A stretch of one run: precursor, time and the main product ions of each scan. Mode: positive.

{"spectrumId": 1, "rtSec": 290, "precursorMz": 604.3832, "ions": [[73.0304, 19], [80.0565, 20], [87.0464, 13], [89.0620, 71], [102.0698, 36], [124.0839, 22], [133.0894, 100], [144.0813, 26], [146.0985, 19], [166.0943, 20], [168.1090, 16], [177.1169, 51], [180.1074, 40], [221.1454, 15]]}

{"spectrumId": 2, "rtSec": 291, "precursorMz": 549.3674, "ions": [[299.1887, 45], [300.1966, 100], [301.2032, 55], [302.2063, 9], [424.2777, 10], [425.2851, 16], [426.2940, 84], [427.2966, 17], [549.3674, 26]]}

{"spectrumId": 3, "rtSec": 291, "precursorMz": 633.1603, "ions": [[73.0313, 18], [80.0574, 15], [87.0477, 15], [89.0633, 74], [102.0720, 36], [124.0859, 33], [133.0916, 100], [144.0820, 13], [146.0999, 20], [155.1061, 11], [166.0974, 14], [177.1195, 52], [180.1091, 14], [221.1490, 10]]}

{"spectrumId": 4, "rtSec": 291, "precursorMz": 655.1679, "ions": [[73.0315, 12], [80.0579, 15], [87.0478, 14], [89.0634, 62], [102.0720, 32], [124.0859, 32], [133.0915, 100], [144.0831, 14], [146.1001, 20], [155.1059, 12], [166.0974, 12], [168.1129, 8], [177.1201, 46], [221.1488, 10]]}

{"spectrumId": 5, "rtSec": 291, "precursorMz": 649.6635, "ions": [[80.0580, 12], [87.0477, 13], [89.0634, 63], [102.0721, 18], [124.0856, 27], [133.0916, 100], [144.0833, 25], [146.0999, 17], [155.1068, 10], [166.0972, 20], [177.1200, 58], [180.1089, 11], [188.1101, 14], [221.1483, 16]]}

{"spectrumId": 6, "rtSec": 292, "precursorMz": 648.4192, "ions": [[73.0319, 13], [80.0574, 10], [89.0633, 71], [102.0719, 24], [124.0860, 36], [133.0916, 100], [144.0835, 31], [146.1000, 17], [163.0827, 11], [166.0967, 19], [177.1204, 59], [180.1101, 17], [188.1116, 12], [221.1481, 13]]}

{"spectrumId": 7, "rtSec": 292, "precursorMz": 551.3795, "ions": [[73.0312, 8], [80.0575, 5], [89.0629, 21], [102.0714, 9], [124.0850, 8], [133.0910, 23], [177.1190, 9], [299.1869, 7], [300.1948, 16], [301.2029, 65], [302.2061, 12], [426.2917, 100], [427.2950, 29], [551.3798, 56]]}

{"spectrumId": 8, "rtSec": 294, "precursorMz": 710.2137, "ions": [[73.0317, 11], [80.0584, 12], [87.0480, 13], [89.0639, 54], [102.0725, 27], [124.0866, 34], [133.0924, 100], [144.0848, 13], [146.1010, 16], [155.1065, 11], [166.0984, 10], [168.1144, 9], [177.1211, 43], [221.1488, 10]]}

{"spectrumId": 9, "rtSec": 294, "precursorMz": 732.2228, "ions": [[73.0319, 11], [80.0584, 12], [87.0481, 14], [89.0640, 61], [102.0724, 35], [124.0867, 32], [133.0925, 100], [144.0842, 14], [146.1009, 22], [155.1069, 13], [166.0983, 15], [177.1211, 54], [188.1123, 10], [221.1496, 13]]}

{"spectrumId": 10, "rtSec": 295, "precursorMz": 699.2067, "ions": [[73.0315, 12], [80.0582, 13], [87.0491, 13], [89.0639, 61], [102.0723, 32], [124.0868, 31], [133.0924, 100], [144.0847, 11], [146.1012, 18], [155.1057, 10], [166.0969, 8], [177.1211, 46], [180.1110, 8], [221.1492, 7]]}

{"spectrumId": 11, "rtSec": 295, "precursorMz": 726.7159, "ions": [[73.0318, 9], [80.0589, 10], [87.0480, 12], [89.0642, 66], [102.0731, 27], [124.0867, 28], [133.0923, 100], [144.0842, 25], [146.1005, 20], [155.1064, 10], [166.0980, 16], [177.1206, 47], [188.1129, 10], [221.1500, 16]]}

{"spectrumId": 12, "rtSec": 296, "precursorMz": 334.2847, "ions": [[91.0570, 76], [92.0601, 7], [242.2194, 100], [243.2229, 15], [334.2850, 96]]}

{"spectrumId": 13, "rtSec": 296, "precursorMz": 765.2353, "ions": [[73.0304, 9], [80.0570, 10], [87.0469, 13], [89.0624, 57], [102.0709, 30], [124.0841, 33], [133.0901, 100], [144.0813, 15], [146.0983, 19], [155.1037, 12], [166.0952, 11], [168.1124, 8], [177.1178, 47], [221.1460, 13]]}

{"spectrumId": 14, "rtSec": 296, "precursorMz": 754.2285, "ions": [[73.0306, 10], [80.0570, 10], [87.0469, 11], [89.0624, 53], [102.0707, 27], [124.0845, 29], [133.0904, 100], [144.0811, 9], [146.0982, 19], [155.1036, 12], [166.0957, 11], [177.1178, 47], [188.1098, 8], [221.1450, 12]]}

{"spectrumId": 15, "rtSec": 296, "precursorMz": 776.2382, "ions": [[73.0307, 9], [80.0567, 9], [87.0469, 14], [89.0625, 54], [102.0707, 27], [124.0848, 30], [133.0900, 100], [134.0941, 8], [144.0818, 14], [146.0984, 19], [155.1039, 14], [166.0954, 10], [177.1178, 51], [221.1448, 11]]}

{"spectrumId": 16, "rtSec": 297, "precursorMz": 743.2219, "ions": [[73.0305, 11], [80.0569, 13], [87.0465, 16], [89.0627, 61], [102.0708, 27], [124.0849, 33], [131.0738, 9], [133.0903, 100], [144.0815, 10], [146.0982, 15], [155.1044, 12], [166.0939, 9], [177.1173, 46], [180.1071, 10]]}

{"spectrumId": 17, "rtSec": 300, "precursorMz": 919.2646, "ions": [[87.0404, 13], [89.0561, 55], [102.0632, 23], [124.0756, 27], [133.0806, 100], [144.0712, 17], [146.0879, 18], [155.0926, 10], [166.0834, 18], [168.1001, 9], [175.0887, 11], [177.1054, 56], [188.0958, 13], [221.1297, 18]]}

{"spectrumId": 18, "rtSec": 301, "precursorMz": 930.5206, "ions": [[87.0403, 11], [89.0559, 51], [102.0634, 16], [124.0759, 24], [131.0647, 11], [133.0805, 100], [144.0706, 22], [146.0883, 17], [155.0926, 12], [166.0834, 16], [168.1001, 9], [177.1050, 58], [188.0952, 12], [221.1293, 13]]}

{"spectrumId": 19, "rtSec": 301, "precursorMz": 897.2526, "ions": [[87.0405, 12], [89.0560, 44], [102.0633, 17], [124.0756, 27], [133.0806, 100], [144.0708, 10], [146.0877, 17], [155.0925, 12], [166.0838, 13], [168.0997, 9], [177.1053, 50], [188.0955, 13], [210.1074, 8], [221.1288, 10]]}

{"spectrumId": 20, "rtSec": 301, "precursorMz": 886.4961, "ions": [[89.0560, 28], [102.0639, 13], [124.0759, 18], [133.0805, 61], [146.0873, 11], [166.0834, 11], [177.1056, 32], [221.1294, 11], [301.1427, 12], [343.1524, 22], [468.2301, 25], [593.3101, 100], [594.3146, 38], [760.3992, 15]]}

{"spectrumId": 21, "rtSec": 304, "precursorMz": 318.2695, "ions": [[91.0510, 100], [95.0815, 5], [123.0772, 8], [226.2096, 89], [227.2146, 12], [228.2258, 6], [318.2685, 63]]}

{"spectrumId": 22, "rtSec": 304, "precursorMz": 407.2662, "ions": [[145.0952, 26], [147.1132, 35], [183.1119, 26], [197.1268, 28], [199.1419, 45], [213.1562, 48], [225.1577, 28], [243.1307, 45], [307.2324, 64], [325.2434, 79], [335.2266, 56], [353.2383, 100], [354.2421, 30], [371.2456, 38]]}

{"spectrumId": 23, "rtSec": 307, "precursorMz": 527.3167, "ions": [[180.1019, 9], [267.1176, 7], [328.1997, 9], [342.2144, 100], [343.2169, 28], [370.2073, 8], [384.2251, 29], [385.2256, 7], [388.2195, 10], [402.2349, 25], [403.2361, 10], [440.2515, 7], [467.2994, 15], [527.3167, 29]]}

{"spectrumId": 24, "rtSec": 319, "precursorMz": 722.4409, "ions": [[123.0404, 5], [168.1011, 8], [180.1003, 80], [181.0809, 7], [181.1019, 7], [255.1176, 4], [293.1854, 8], [305.1835, 66], [306.1845, 11], [416.1905, 7], [430.2659, 100], [431.2682, 29], [432.2706, 6], [541.2733, 13]]}

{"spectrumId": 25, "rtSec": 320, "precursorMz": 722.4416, "ions": [[168.1000, 7], [180.1004, 78], [181.1033, 9], [287.1746, 6], [293.1813, 9], [305.1832, 67], [306.1865, 11], [430.2658, 100], [431.2696, 24], [719.4155, 5]]}

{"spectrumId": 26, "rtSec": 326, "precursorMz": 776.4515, "ions": [[123.0410, 5], [180.1003, 100], [181.0827, 4], [181.1035, 12], [197.0777, 4], [303.1675, 7], [305.1816, 12], [359.1952, 27], [360.1995, 5], [484.2761, 92], [485.2786, 30], [486.2814, 6]]}

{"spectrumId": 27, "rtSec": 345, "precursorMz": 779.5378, "ions": [[309.2559, 50], [310.2580, 13], [325.2494, 35], [326.2520, 10], [337.2502, 19], [353.2448, 14], [355.2596, 76], [356.2644, 21], [371.2548, 100], [372.2569, 23], [373.2704, 96], [374.2742, 27], [389.2657, 14], [391.2799, 38]]}

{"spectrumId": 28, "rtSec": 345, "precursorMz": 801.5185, "ions": [[391.2794, 4], [411.2476, 100], [412.2506, 28], [413.2625, 85], [414.2663, 22], [415.1913, 4]]}

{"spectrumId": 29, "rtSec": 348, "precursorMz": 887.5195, "ions": [[166.0843, 14], [180.1005, 100], [181.1032, 11], [273.1582, 7], [291.1670, 24], [293.1798, 7], [303.1682, 52], [304.1698, 9], [305.1833, 69], [306.1848, 11], [470.2605, 16], [583.3442, 35], [584.3427, 13], [595.3400, 10]]}

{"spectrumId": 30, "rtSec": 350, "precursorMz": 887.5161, "ions": [[180.1002, 100], [181.1023, 16], [197.0776, 11], [237.1091, 13], [291.1697, 30], [303.1671, 48], [304.1709, 20], [305.1832, 56], [306.1866, 14], [470.2568, 14], [471.2576, 11], [583.3464, 35], [584.3452, 15], [595.3462, 12]]}

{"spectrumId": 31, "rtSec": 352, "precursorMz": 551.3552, "ions": [[123.0409, 8], [124.0750, 5], [134.0949, 7], [136.1105, 61], [137.1150, 5], [180.1003, 100], [181.1031, 10], [259.1786, 42], [260.1815, 6], [295.1487, 6], [300.1804, 7], [301.1885, 11], [426.2724, 11], [549.3351, 5]]}

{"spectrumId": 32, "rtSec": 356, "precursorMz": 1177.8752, "ions": [[339.2658, 6], [357.2764, 100], [358.2798, 26], [375.2865, 18], [376.2901, 5], [785.5855, 15], [786.5892, 8]]}

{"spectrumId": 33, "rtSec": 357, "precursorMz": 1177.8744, "ions": [[339.2656, 6], [357.2762, 100], [358.2798, 27], [373.2707, 5], [375.2863, 17], [376.2901, 4], [785.5849, 10], [786.5881, 5]]}

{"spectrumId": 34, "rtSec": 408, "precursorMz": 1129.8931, "ions": [[323.2719, 5], [341.2819, 14], [359.2923, 100], [360.2958, 26]]}

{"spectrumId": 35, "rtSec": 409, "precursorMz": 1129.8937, "ions": [[149.1305, 4], [341.2830, 16], [359.2928, 100], [360.2964, 25]]}

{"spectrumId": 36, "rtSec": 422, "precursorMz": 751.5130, "ions": [[123.0404, 1], [123.0788, 2], [181.0838, 1], [195.0988, 1], [197.0778, 2], [207.0995, 1], [211.0927, 1], [223.0941, 1], [237.1062, 1], [251.1218, 1], [271.1142, 1], [311.1451, 1], [323.1481, 1], [751.5123, 100]]}

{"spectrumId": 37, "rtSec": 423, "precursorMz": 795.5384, "ions": [[111.0790, 1], [123.0401, 2], [181.0822, 2], [193.0832, 1], [197.0752, 2], [209.0770, 3], [223.0924, 1], [237.1087, 2], [253.1046, 2], [255.1175, 2], [309.1297, 1], [413.1819, 1], [793.4033, 2], [795.5381, 100]]}

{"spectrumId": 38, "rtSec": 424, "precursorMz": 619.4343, "ions": [[97.0642, 1], [123.0409, 1], [197.0766, 1], [209.0779, 1], [289.9440, 1], [351.9575, 2], [393.9671, 2], [415.9731, 1], [455.9850, 2], [475.9931, 2], [477.9855, 4], [540.0034, 11], [558.0149, 5], [619.4352, 100]]}

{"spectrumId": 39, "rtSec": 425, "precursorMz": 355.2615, "ions": [[105.0686, 33], [107.0847, 54], [109.0997, 30], [119.0848, 47], [133.1002, 52], [145.1003, 49], [147.1157, 65], [159.1146, 47], [161.1327, 39], [199.1472, 42], [201.1617, 58], [215.1775, 100], [309.2543, 68], [337.2517, 31]]}

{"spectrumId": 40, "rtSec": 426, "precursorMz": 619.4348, "ions": [[123.0400, 1], [137.0562, 1], [197.0793, 1], [209.0789, 1], [331.9528, 1], [393.9679, 1], [413.9729, 1], [415.9709, 1], [455.9868, 2], [475.9918, 2], [477.9871, 4], [540.0015, 10], [558.0157, 3], [619.4351, 100]]}

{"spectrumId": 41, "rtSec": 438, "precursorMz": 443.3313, "ions": [[97.0647, 4], [121.1004, 4], [123.0401, 11], [123.0787, 9], [165.0891, 6], [179.0708, 5], [181.0805, 4], [193.0819, 3], [195.0979, 3], [197.0762, 3], [237.1091, 7], [251.1247, 3], [255.1180, 4], [443.3329, 100]]}

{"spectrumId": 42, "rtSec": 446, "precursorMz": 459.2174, "ions": [[95.0851, 16], [97.0639, 19], [109.0642, 21], [109.1013, 15], [123.0407, 28], [123.0790, 40], [137.0557, 23], [153.0916, 17], [181.0836, 22], [183.0625, 32], [195.0991, 18], [197.0774, 27], [255.1184, 23], [457.3464, 100]]}

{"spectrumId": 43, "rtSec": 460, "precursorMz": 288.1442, "ions": [[113.0217, 15], [131.0338, 20], [147.0645, 27], [149.0444, 16], [161.0264, 13], [171.0461, 29], [173.0255, 31], [173.0625, 100], [174.0633, 19], [175.0411, 100], [176.0412, 16], [187.0414, 66], [188.0411, 14], [189.0574, 52]]}

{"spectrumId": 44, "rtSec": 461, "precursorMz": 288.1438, "ions": [[113.0227, 17], [131.0335, 24], [147.0647, 31], [149.0445, 21], [151.0243, 16], [161.0256, 17], [171.0463, 30], [173.0264, 32], [173.0624, 100], [174.0628, 19], [175.0417, 99], [176.0420, 15], [187.0415, 66], [189.0574, 56]]}

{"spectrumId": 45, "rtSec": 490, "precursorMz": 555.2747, "ions": [[97.0645, 29], [121.0621, 34], [123.0411, 100], [137.0569, 38], [181.0823, 39], [193.0841, 28], [195.0949, 33], [197.0764, 44], [209.0752, 42], [223.0930, 32], [237.1094, 50], [251.1233, 33], [311.1463, 42], [553.2911, 32]]}

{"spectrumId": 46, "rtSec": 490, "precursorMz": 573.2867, "ions": [[123.0411, 100], [123.0806, 32], [137.0553, 43], [181.0828, 67], [193.0820, 25], [195.1006, 38], [197.0780, 47], [209.0780, 43], [237.1091, 39], [255.1184, 35], [267.1205, 31], [327.1368, 37], [329.1577, 75], [571.3026, 23]]}

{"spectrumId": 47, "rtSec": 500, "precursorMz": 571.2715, "ions": [[123.0408, 100], [137.0566, 60], [181.0833, 81], [197.0780, 37], [209.0768, 45], [237.1077, 44], [253.1050, 38], [255.1192, 45], [267.1189, 63], [295.1518, 47], [309.1621, 36], [311.1460, 61], [325.1614, 37], [329.1566, 76]]}

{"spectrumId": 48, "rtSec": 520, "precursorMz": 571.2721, "ions": [[123.0407, 100], [123.0797, 34], [137.0562, 45], [181.0823, 58], [195.0983, 44], [197.0789, 52], [209.0788, 43], [223.0938, 40], [237.1062, 44], [255.1178, 42], [267.1206, 33], [311.1453, 32], [325.1602, 38], [329.1569, 41]]}

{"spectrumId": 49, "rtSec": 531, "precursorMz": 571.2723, "ions": [[123.0422, 74], [123.0804, 71], [137.0567, 70], [181.0829, 100], [195.0983, 50], [197.0779, 52], [209.0777, 55], [237.1102, 54], [251.1255, 44], [255.1201, 47], [267.1171, 49], [295.1530, 45], [311.1452, 44], [329.1547, 65]]}

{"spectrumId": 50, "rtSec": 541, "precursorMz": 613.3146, "ions": [[97.0636, 39], [123.0411, 100], [137.0568, 60], [179.0675, 38], [181.0834, 61], [195.0999, 55], [197.0789, 45], [209.0788, 53], [237.1099, 50], [255.1201, 38], [295.1527, 44], [311.1457, 60], [325.1590, 44], [329.1582, 71]]}

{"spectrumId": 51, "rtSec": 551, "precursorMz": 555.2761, "ions": [[123.0412, 100], [123.0791, 41], [137.0560, 33], [181.0831, 56], [193.0822, 42], [195.0989, 42], [197.0783, 34], [209.0777, 44], [237.1104, 47], [251.1238, 27], [295.1512, 44], [311.1497, 40], [553.2959, 32], [555.2753, 29]]}

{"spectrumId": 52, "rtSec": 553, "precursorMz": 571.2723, "ions": [[123.0405, 100], [123.0803, 45], [137.0568, 68], [181.0823, 94], [195.0995, 49], [197.0776, 63], [209.0782, 63], [223.0933, 43], [237.1089, 56], [253.1045, 47], [255.1191, 54], [267.1179, 43], [295.1497, 42], [329.1568, 40]]}

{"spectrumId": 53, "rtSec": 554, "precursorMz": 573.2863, "ions": [[123.0416, 76], [123.0800, 55], [137.0560, 58], [181.0826, 48], [195.0977, 37], [197.0791, 43], [209.0775, 45], [237.1083, 41], [255.1196, 50], [267.1210, 35], [295.1519, 45], [313.1590, 34], [329.1558, 100], [571.4703, 53]]}

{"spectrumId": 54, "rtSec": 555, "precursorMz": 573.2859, "ions": [[123.0412, 100], [123.0804, 39], [137.0562, 68], [181.0831, 78], [197.0786, 53], [223.0927, 34], [237.1102, 59], [253.1034, 34], [255.1173, 53], [295.1515, 50], [311.1435, 40], [329.1557, 71], [571.3052, 36], [571.4717, 77]]}

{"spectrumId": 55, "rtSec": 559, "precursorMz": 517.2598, "ions": [[97.0644, 51], [123.0411, 100], [123.0804, 56], [137.0576, 45], [179.0655, 27], [181.0827, 72], [195.0977, 48], [197.0777, 70], [209.0781, 36], [237.1094, 39], [255.1197, 51], [269.1365, 27], [515.4426, 84], [517.2659, 43]]}

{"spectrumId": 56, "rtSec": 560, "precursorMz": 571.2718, "ions": [[123.0410, 100], [123.0801, 44], [137.0566, 44], [137.0957, 35], [181.0824, 63], [195.0980, 45], [209.0780, 39], [223.0933, 34], [237.1094, 71], [251.1244, 37], [255.1195, 56], [295.1504, 54], [329.1574, 47], [569.2915, 38]]}

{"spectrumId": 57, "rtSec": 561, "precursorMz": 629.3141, "ions": [[123.0411, 83], [137.0559, 68], [181.0835, 68], [183.0618, 47], [195.0990, 73], [197.0786, 87], [209.0771, 74], [237.1100, 73], [255.1194, 66], [323.1461, 74], [325.1580, 55], [329.1558, 100], [341.1567, 52], [367.1719, 46]]}

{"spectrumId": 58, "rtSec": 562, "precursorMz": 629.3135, "ions": [[123.0411, 95], [123.0793, 58], [137.0569, 76], [181.0826, 77], [183.0620, 51], [195.0987, 89], [197.0768, 53], [209.0770, 59], [237.1069, 60], [255.1199, 64], [311.1441, 65], [323.1449, 63], [329.1555, 100], [341.1560, 48]]}

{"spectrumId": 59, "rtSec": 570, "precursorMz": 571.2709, "ions": [[123.0409, 100], [137.0562, 56], [139.0743, 41], [181.0834, 62], [193.0837, 34], [195.0993, 45], [197.0780, 61], [209.0783, 45], [237.1092, 57], [255.1195, 54], [267.1208, 47], [311.1436, 41], [325.1619, 40], [329.1552, 61]]}

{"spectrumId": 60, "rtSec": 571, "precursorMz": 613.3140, "ions": [[123.0408, 100], [123.0804, 45], [137.0566, 50], [181.0829, 83], [195.0992, 49], [197.0778, 42], [209.0794, 45], [237.1087, 82], [251.1245, 55], [255.1194, 48], [295.1502, 73], [311.1453, 60], [325.1619, 43], [329.1565, 72]]}

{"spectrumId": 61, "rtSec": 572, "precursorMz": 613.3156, "ions": [[123.0413, 100], [123.0809, 50], [137.0569, 65], [181.0815, 69], [183.0619, 38], [195.0983, 49], [197.0791, 52], [209.0784, 57], [237.1093, 79], [255.1216, 46], [295.1518, 55], [311.1465, 56], [325.1643, 46], [329.1562, 60]]}

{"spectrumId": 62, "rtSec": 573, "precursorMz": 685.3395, "ions": [[123.0412, 100], [123.0802, 64], [137.0567, 70], [195.0979, 70], [197.0780, 67], [209.0777, 73], [237.1094, 81], [255.1186, 60], [311.1455, 50], [323.1471, 46], [329.1554, 95], [341.1576, 47], [369.1878, 70], [381.1868, 50]]}

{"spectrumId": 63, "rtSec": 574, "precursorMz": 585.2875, "ions": [[123.0413, 100], [123.0815, 44], [137.0558, 42], [193.0837, 39], [195.0991, 43], [197.0775, 54], [209.0783, 51], [237.1090, 58], [255.1188, 56], [295.1506, 51], [311.1429, 51], [323.1442, 36], [329.1565, 85], [341.1559, 44]]}

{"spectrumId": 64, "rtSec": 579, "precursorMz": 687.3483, "ions": [[123.0405, 100], [123.0796, 72], [137.0564, 67], [181.0826, 64], [197.0783, 77], [209.0779, 69], [237.1081, 72], [255.1211, 66], [311.1469, 66], [329.1572, 99], [341.1567, 75], [381.1859, 54], [383.1698, 47], [385.1822, 72]]}

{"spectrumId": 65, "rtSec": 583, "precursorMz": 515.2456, "ions": [[123.0411, 100], [123.0801, 56], [137.0555, 78], [139.0742, 43], [179.1059, 38], [181.0830, 78], [193.0830, 40], [195.0993, 46], [197.0770, 56], [209.0791, 38], [237.1088, 62], [251.1257, 47], [255.1222, 44], [267.1214, 38]]}

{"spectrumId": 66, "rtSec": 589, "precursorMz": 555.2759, "ions": [[97.0644, 41], [123.0410, 100], [123.0789, 43], [137.0565, 37], [177.0876, 34], [181.0839, 51], [197.0799, 32], [209.0789, 49], [221.1158, 37], [237.1098, 64], [267.1194, 39], [295.1516, 60], [309.1283, 36], [311.1463, 41]]}

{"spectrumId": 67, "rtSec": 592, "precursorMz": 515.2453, "ions": [[97.0646, 42], [109.0999, 38], [123.0420, 100], [123.0805, 91], [137.0576, 54], [181.0827, 68], [195.0979, 59], [197.0777, 59], [209.0777, 70], [237.1087, 38], [251.1242, 44], [255.1209, 36], [267.1202, 45], [513.2660, 42]]}

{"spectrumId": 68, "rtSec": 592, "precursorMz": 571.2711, "ions": [[123.0409, 100], [123.0789, 71], [137.0575, 78], [139.0724, 53], [181.0833, 77], [197.0776, 75], [209.0779, 67], [211.0934, 47], [223.0935, 44], [237.1099, 69], [255.1204, 51], [295.1505, 72], [311.1459, 50], [329.1554, 80]]}

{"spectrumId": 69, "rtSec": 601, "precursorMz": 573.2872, "ions": [[123.0409, 62], [123.0797, 83], [137.0575, 41], [137.0941, 41], [181.0835, 100], [183.0612, 35], [197.0790, 58], [209.0780, 50], [211.0935, 38], [237.1094, 49], [255.1202, 65], [295.1483, 35], [329.1578, 90], [571.4653, 46]]}

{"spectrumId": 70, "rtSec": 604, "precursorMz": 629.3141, "ions": [[123.0416, 100], [123.0794, 54], [137.0571, 55], [181.0815, 45], [195.0989, 45], [197.0771, 50], [209.0771, 54], [237.1091, 65], [255.1174, 62], [311.1448, 45], [313.1607, 49], [323.1447, 37], [329.1560, 100], [627.5302, 71]]}

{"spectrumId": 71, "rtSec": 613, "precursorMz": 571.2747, "ions": [[123.0407, 100], [123.0807, 70], [124.0853, 39], [137.0576, 63], [137.0964, 36], [181.0835, 53], [197.0776, 65], [237.1104, 43], [295.1520, 47], [309.1661, 41], [311.1439, 55], [325.1606, 38], [329.1566, 74], [569.3044, 36]]}

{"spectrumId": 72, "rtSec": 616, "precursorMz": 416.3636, "ions": [[123.0798, 5], [150.0674, 16], [151.0749, 100], [152.0801, 12], [177.0909, 8], [191.1062, 23], [416.3643, 23]]}

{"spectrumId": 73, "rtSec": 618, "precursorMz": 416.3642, "ions": [[123.0799, 7], [150.0673, 20], [151.0749, 100], [152.0798, 14], [177.0906, 7], [191.1064, 19], [416.3636, 22]]}

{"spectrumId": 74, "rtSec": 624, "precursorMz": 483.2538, "ions": [[109.1012, 35], [123.0420, 52], [123.0800, 80], [124.0852, 100], [137.0585, 33], [137.0959, 27], [139.0741, 31], [181.0842, 48], [195.0993, 39], [209.0784, 31], [235.1293, 27], [237.1083, 54], [295.1508, 26], [483.2528, 27]]}

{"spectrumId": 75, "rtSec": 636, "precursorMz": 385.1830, "ions": [[97.0641, 9], [109.1003, 7], [113.0590, 7], [121.1005, 9], [123.0411, 15], [123.0795, 22], [137.0962, 9], [179.1054, 8], [181.0834, 7], [183.0646, 7], [187.1231, 59], [255.1187, 21], [368.3183, 9], [383.3420, 100]]}

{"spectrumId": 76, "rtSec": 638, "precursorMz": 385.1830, "ions": [[97.0646, 5], [121.1008, 6], [123.0411, 10], [123.0798, 11], [124.0855, 7], [137.0954, 6], [179.1047, 5], [181.0837, 6], [183.0614, 8], [187.1223, 66], [188.1252, 8], [255.1209, 11], [368.3195, 8], [383.3414, 100]]}

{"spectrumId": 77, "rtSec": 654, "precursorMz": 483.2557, "ions": [[97.0649, 20], [123.0412, 26], [123.0800, 56], [124.0865, 100], [137.0957, 24], [139.0746, 20], [179.1053, 20], [181.0817, 17], [193.1213, 16], [195.0994, 16], [209.0778, 21], [221.1124, 18], [237.1088, 20], [483.2571, 17]]}

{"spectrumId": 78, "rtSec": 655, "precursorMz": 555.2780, "ions": [[95.0851, 36], [97.0653, 42], [113.0601, 34], [123.0411, 44], [123.0794, 79], [124.0862, 100], [137.0571, 45], [137.0954, 39], [139.0745, 47], [181.0833, 33], [193.0827, 35], [195.0972, 36], [237.1099, 47], [295.1541, 35]]}

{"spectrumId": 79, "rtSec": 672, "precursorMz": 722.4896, "ions": [[123.0799, 7], [439.2042, 16], [440.2087, 5], [495.2663, 76], [496.2690, 28], [551.3276, 100], [552.3306, 34], [607.3900, 97], [608.3936, 41], [609.3968, 8], [663.4520, 62], [664.4559, 29], [685.4343, 19], [686.4359, 5]]}

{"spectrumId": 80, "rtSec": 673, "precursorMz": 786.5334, "ions": [[123.0431, 6], [123.0802, 6], [124.0867, 100], [125.0898, 8], [439.2038, 6], [495.2653, 34], [496.2693, 9], [551.3277, 39], [552.3307, 15], [607.3914, 36], [608.3950, 21], [609.3976, 6], [663.4525, 38], [664.4558, 22]]}

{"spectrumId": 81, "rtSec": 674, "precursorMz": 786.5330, "ions": [[122.0962, 4], [123.0811, 4], [124.0866, 100], [125.0891, 8], [209.0816, 5], [495.2643, 34], [496.2694, 11], [551.3305, 46], [552.3325, 19], [607.3916, 37], [608.3943, 20], [663.4508, 32], [664.4568, 19]]}

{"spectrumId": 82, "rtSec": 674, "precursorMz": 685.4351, "ions": [[97.0638, 7], [123.0407, 9], [123.0803, 12], [195.0979, 4], [209.0777, 4], [255.1213, 5], [295.1514, 5], [311.1441, 4], [325.1623, 6], [329.1566, 4], [341.1555, 6], [381.1910, 4], [385.1853, 4], [685.4337, 100]]}

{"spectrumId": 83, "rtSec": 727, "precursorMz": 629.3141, "ions": [[123.0412, 72], [137.0570, 36], [181.0828, 59], [195.0986, 48], [197.0787, 37], [209.0780, 34], [237.1104, 48], [253.1031, 33], [255.1204, 52], [295.1516, 32], [311.1473, 44], [323.1479, 38], [329.1552, 100], [341.1577, 33]]}

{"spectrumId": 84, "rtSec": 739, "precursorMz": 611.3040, "ions": [[123.0409, 84], [137.0565, 37], [181.0835, 46], [195.1002, 36], [197.0783, 39], [209.0775, 31], [223.0941, 36], [237.1103, 51], [255.1199, 36], [295.1509, 52], [311.1462, 50], [323.1473, 37], [329.1557, 34], [609.3339, 100]]}

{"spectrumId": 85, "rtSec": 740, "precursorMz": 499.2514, "ions": [[123.0411, 100], [137.0561, 40], [177.0884, 39], [179.0683, 44], [181.0834, 44], [193.0838, 36], [195.0973, 36], [197.0774, 49], [209.0784, 41], [223.0953, 39], [235.1336, 29], [237.1093, 50], [255.1212, 41], [295.1538, 32]]}

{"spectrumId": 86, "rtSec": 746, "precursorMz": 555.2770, "ions": [[123.0413, 100], [137.0572, 41], [179.0673, 34], [181.0838, 61], [195.0994, 56], [197.0784, 44], [209.0775, 50], [223.0939, 46], [235.1294, 35], [237.1098, 48], [255.1191, 59], [295.1512, 66], [311.1460, 50], [553.2919, 38]]}

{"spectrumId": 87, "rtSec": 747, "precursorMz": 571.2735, "ions": [[123.0412, 100], [137.0558, 47], [181.0836, 65], [193.0832, 28], [195.0988, 54], [197.0786, 54], [209.0777, 72], [223.0954, 34], [237.1097, 49], [255.1216, 50], [267.1221, 35], [311.1445, 29], [323.1451, 29], [329.1563, 55]]}

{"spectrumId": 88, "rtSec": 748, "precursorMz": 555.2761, "ions": [[123.0408, 85], [137.0556, 44], [181.0831, 100], [195.1003, 66], [197.0776, 52], [223.0937, 48], [237.1086, 60], [251.1253, 41], [255.1217, 36], [267.1190, 43], [295.1499, 53], [311.1484, 45], [553.2830, 35], [555.2788, 38]]}

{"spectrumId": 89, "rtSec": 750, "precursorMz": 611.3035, "ions": [[123.0412, 92], [137.0566, 59], [181.0829, 44], [195.0984, 60], [197.0781, 51], [209.0781, 78], [235.1313, 46], [237.1106, 62], [251.1260, 50], [295.1522, 54], [311.1470, 66], [323.1471, 47], [329.1576, 69], [609.3353, 100]]}

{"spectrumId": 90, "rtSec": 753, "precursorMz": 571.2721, "ions": [[123.0414, 100], [137.0560, 42], [181.0846, 57], [195.0995, 47], [197.0787, 35], [223.0942, 29], [235.1303, 28], [237.1103, 42], [251.1264, 31], [255.1205, 37], [267.1203, 49], [311.1473, 31], [329.1555, 60], [569.2996, 28]]}

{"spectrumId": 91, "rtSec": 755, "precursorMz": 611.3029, "ions": [[123.0415, 58], [181.0847, 55], [197.0779, 35], [209.0789, 58], [237.1106, 65], [251.1243, 37], [253.1052, 36], [295.1527, 48], [309.1682, 42], [311.1458, 69], [323.1456, 53], [329.1575, 41], [341.1591, 40], [609.3383, 100]]}

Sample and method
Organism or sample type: Homo sapiens
Mass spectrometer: maXis
Preparation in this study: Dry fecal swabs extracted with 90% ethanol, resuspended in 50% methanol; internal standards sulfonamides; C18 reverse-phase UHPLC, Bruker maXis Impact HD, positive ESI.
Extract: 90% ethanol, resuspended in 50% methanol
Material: feces (swab extract)
Method: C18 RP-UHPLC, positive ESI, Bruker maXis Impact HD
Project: feeding study
Tags: human, fecal, swab wash test
